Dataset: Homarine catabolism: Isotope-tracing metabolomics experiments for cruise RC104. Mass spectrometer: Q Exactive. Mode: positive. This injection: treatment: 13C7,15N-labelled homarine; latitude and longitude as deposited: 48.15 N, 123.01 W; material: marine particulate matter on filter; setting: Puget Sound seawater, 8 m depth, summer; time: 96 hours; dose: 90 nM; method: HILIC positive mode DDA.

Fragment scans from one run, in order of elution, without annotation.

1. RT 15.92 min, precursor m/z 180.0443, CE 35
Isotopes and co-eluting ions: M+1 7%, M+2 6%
{"moz": [56.9656, 97.9918, 100.0247, 116.0021, 118.0351, 134.0125, 134.9991, 139.0177, 152.0230, 153.0097, 157.0286], "I": [64, 34, 13, 65, 7, 100, 5, 5, 25, 6, 10]}

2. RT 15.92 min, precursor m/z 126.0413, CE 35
{"moz": [79.1085, 101.0257, 102.0223, 103.0255, 109.0052, 119.0358, 120.0327, 121.0149, 121.0358, 123.8857], "I": [17, 62, 82, 56, 100, 42, 73, 63, 48, 14]}

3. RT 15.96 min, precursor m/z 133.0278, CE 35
{"moz": [59.8898, 61.9808, 72.0815, 78.0775, 88.0220, 100.0869, 127.0709], "I": [50, 40, 100, 46, 80, 47, 65]}

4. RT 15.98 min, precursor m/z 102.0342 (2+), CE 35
{"moz": [56.9655, 58.0658, 59.0610, 60.9584, 67.5106, 70.0131, 74.0607, 74.0971, 76.5157, 79.0184, 84.0448, 88.0236, 90.5262, 97.0080, 99.5316], "I": [45, 7, 5, 100, 18, 7, 16, 7, 9, 50, 13, 39, 10, 14, 6]}

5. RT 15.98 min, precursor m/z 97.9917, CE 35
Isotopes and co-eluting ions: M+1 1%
{"moz": [56.9655], "I": [100]}

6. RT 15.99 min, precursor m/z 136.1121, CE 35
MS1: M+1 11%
{"moz": [121.0888, 136.1121], "I": [2, 100]}

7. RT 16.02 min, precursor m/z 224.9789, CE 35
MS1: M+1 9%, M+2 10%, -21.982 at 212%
{"moz": [70.0657, 96.0812, 127.0389, 134.9988, 139.1229, 153.0093, 158.0148, 176.0254, 178.9469, 179.0057, 181.0306, 196.9576, 199.0413, 201.9630, 208.1806, 219.9734, 224.9787], "I": [5, 17, 5, 32, 5, 33, 37, 48, 38, 5, 5, 39, 7, 100, 10, 55, 12]}

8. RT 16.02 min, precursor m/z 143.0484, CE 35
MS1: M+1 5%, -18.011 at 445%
{"moz": [60.9512, 60.9584, 82.8937, 83.8882, 88.9143, 89.9684, 95.0493, 99.1061, 102.0220, 119.9877, 120.0237, 120.0321, 136.0451, 137.9984], "I": [27, 36, 19, 21, 21, 18, 30, 19, 19, 42, 72, 25, 32, 100]}

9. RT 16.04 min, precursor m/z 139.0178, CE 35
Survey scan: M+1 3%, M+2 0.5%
{"moz": [56.9656, 97.9918, 116.0023, 127.1002, 134.0127], "I": [100, 12, 12, 7, 8]}

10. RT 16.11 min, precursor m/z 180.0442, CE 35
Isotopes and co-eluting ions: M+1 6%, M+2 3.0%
{"moz": [56.9655, 97.9918, 100.0248, 116.0022, 118.0350, 134.0125, 139.0179, 152.0230, 153.0094, 157.0283, 174.9846, 174.9917], "I": [63, 27, 11, 69, 8, 100, 5, 26, 5, 11, 6, 5]}

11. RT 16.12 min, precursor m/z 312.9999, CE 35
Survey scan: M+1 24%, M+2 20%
{"moz": [91.0548, 149.0234, 158.0151, 176.0256, 193.1341, 199.0416, 216.2581, 286.9057, 301.9955], "I": [100, 44, 36, 38, 14, 18, 99, 16, 22]}

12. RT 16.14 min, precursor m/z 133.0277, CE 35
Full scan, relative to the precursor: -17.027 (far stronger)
{"moz": [50.0562, 72.0814, 88.0220, 105.0705], "I": [49, 100, 97, 68]}

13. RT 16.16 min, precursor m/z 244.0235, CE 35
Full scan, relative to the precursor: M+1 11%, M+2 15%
{"moz": [82.0143, 100.0248, 118.0351, 179.9811, 197.9917, 202.9971, 215.9563, 221.0076, 233.9669, 238.9340, 238.9725], "I": [5, 35, 25, 44, 100, 20, 10, 20, 11, 5, 10]}

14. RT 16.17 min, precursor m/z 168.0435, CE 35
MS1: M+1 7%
{"moz": [84.0119, 102.0223, 120.0327, 121.9935, 122.0120, 125.0382, 140.0040, 140.0222, 145.0277, 150.0549, 163.0202, 163.0383, 168.0435], "I": [10, 84, 75, 6, 30, 7, 4, 15, 100, 4, 13, 39, 13]}

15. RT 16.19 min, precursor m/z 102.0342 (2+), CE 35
{"moz": [56.0502, 56.9655, 60.9584, 67.5105, 74.0608, 74.0971, 76.5157, 79.0185, 84.0449, 88.0237, 97.0079], "I": [5, 52, 100, 12, 16, 9, 11, 42, 10, 37, 18]}

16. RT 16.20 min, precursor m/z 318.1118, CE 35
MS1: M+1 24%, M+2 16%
{"moz": [201.0065, 219.0168, 230.0326, 248.0437, 254.0332, 268.0483, 270.0645, 272.0436, 272.0799, 277.0854, 286.0585, 288.0744, 289.9236, 290.0903, 290.9207, 294.8927, 294.9281, 295.0957, 307.9362, 312.9029, 313.1064, 318.1113], "I": [4, 13, 14, 49, 22, 8, 23, 14, 20, 4, 5, 19, 20, 69, 5, 5, 9, 70, 4, 6, 100, 15]}

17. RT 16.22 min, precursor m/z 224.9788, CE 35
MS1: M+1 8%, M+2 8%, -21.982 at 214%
{"moz": [70.0658, 96.0812, 127.0391, 134.9989, 139.1232, 153.0094, 158.0149, 176.0254, 178.9470, 181.0308, 196.9577, 199.0411, 201.9630, 208.1806, 218.9471, 219.9735, 224.9792], "I": [5, 20, 4, 33, 4, 31, 37, 47, 35, 8, 36, 8, 100, 11, 9, 60, 12]}

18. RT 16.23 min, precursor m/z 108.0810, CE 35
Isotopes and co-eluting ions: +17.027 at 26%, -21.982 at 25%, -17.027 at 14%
{"moz": [52.6869, 64.3768, 69.9691, 94.1633, 108.0811], "I": [2, 3, 2, 2, 100]}

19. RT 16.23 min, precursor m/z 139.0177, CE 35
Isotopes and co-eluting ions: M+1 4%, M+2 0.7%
{"moz": [52.9830, 56.9656, 59.0517, 62.8958, 68.9865, 80.0833, 97.9919, 104.1227, 112.0266, 116.0021, 134.0126], "I": [6, 100, 7, 7, 7, 7, 21, 6, 6, 14, 16]}

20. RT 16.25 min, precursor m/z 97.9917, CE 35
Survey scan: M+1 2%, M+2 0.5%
{"moz": [56.9655], "I": [100]}

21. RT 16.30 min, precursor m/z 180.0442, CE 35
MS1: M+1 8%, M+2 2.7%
{"moz": [56.9656, 97.9918, 100.0249, 116.0022, 118.0353, 134.0126, 134.9993, 139.0180, 152.0232, 153.0096, 157.0282, 174.9918], "I": [52, 25, 11, 58, 8, 100, 5, 5, 20, 6, 11, 7]}

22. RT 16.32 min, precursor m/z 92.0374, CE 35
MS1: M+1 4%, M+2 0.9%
{"moz": [52.0190, 65.0267, 82.9361], "I": [100, 17, 8]}

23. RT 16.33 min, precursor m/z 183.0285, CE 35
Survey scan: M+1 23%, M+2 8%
{"moz": [110.0717, 135.9916, 136.0003, 136.9963, 154.0103, 155.0068, 160.0122, 178.0227], "I": [5, 5, 4, 83, 5, 100, 32, 53]}

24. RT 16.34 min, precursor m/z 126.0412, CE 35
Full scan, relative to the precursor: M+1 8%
{"moz": [74.9986, 75.9703, 82.9535, 84.9277, 100.0248, 101.0255, 102.0223, 103.0258, 109.0051, 119.0360, 120.0145, 120.0327, 121.0152, 121.0362], "I": [15, 21, 19, 17, 16, 64, 100, 99, 68, 61, 17, 92, 72, 55]}

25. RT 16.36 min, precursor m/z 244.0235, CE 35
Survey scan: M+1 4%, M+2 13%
{"moz": [100.0247, 118.0351, 179.9811, 197.9917, 202.9971, 215.9563, 221.0076, 233.9671, 238.9337, 238.9723], "I": [33, 28, 38, 100, 16, 12, 20, 10, 5, 11]}

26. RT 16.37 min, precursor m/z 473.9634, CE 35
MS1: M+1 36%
{"moz": [53.0697, 102.0468, 127.9845, 290.9569, 313.9724], "I": [89, 99, 86, 100, 87]}

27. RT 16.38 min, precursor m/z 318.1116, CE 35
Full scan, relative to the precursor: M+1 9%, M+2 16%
{"moz": [201.0064, 216.8377, 219.0169, 230.0330, 248.0435, 254.0330, 268.0488, 270.0641, 272.0436, 272.0800, 286.0589, 288.0745, 288.9232, 289.9232, 290.0902, 290.9208, 294.9272, 295.0958, 307.9347, 312.9028, 312.9395, 313.1064, 318.1118], "I": [6, 21, 7, 12, 45, 26, 11, 24, 15, 15, 7, 17, 6, 23, 76, 6, 18, 78, 4, 9, 4, 100, 15]}

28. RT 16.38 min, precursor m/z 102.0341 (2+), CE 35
{"moz": [56.0503, 56.9656, 58.0659, 60.9584, 67.5105, 70.0133, 74.0607, 74.0971, 76.5159, 79.0185, 84.0450, 88.0237, 90.5264, 97.0081, 99.5317], "I": [5, 45, 5, 100, 15, 6, 17, 10, 7, 46, 9, 34, 8, 16, 6]}

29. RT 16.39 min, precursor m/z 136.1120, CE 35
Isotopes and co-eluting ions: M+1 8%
{"moz": [121.0887, 136.1121], "I": [2, 100]}

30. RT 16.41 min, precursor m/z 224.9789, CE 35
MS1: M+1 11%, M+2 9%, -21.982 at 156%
{"moz": [96.0812, 134.9989, 153.0094, 158.0148, 176.0254, 178.9470, 179.0054, 181.0308, 196.9576, 199.0416, 201.9631, 208.1807, 219.1483, 219.9736, 224.9791], "I": [19, 39, 36, 42, 58, 38, 4, 6, 38, 9, 100, 14, 8, 56, 13]}
